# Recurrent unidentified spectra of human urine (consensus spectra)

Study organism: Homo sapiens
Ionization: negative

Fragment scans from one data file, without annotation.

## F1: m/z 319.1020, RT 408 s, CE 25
-----
251.1139;100
237.0771;15
101.0243;6
239.0822;5
-----

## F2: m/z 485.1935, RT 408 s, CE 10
-----
485.1926;100
96.9591;1
-----

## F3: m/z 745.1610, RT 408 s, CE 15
-----
372.0760;100
113.0242;7
175.0247;6
-----

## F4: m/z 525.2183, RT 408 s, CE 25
-----
251.1138;100
-----

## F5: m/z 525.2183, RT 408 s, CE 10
-----
251.1139;100
525.2174;20
-----

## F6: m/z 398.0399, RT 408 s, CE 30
-----
96.9590;100
113.0234;6
-----

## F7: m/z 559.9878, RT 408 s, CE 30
-----
263.0222;100
264.0256;7
165.0546;6
96.9590;5
-----

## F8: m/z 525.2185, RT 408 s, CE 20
-----
251.1137;100
-----

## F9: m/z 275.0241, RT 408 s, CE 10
-----
275.0233;100
195.0663;3
257.0929;1
195.0300;1
-----

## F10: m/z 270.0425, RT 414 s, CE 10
-----
270.0420;100
140.9991;9
212.0024;1
224.0566;1
-----

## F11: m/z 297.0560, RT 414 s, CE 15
-----
297.0553;100
253.1196;1
234.9878;1
217.0983;1
166.9243;1
79.9572;1
145.0618;1
-----

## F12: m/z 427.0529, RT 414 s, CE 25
-----
307.1029;100
96.9591;90
329.0848;29
308.1063;11
427.0520;9
113.0234;7
-----
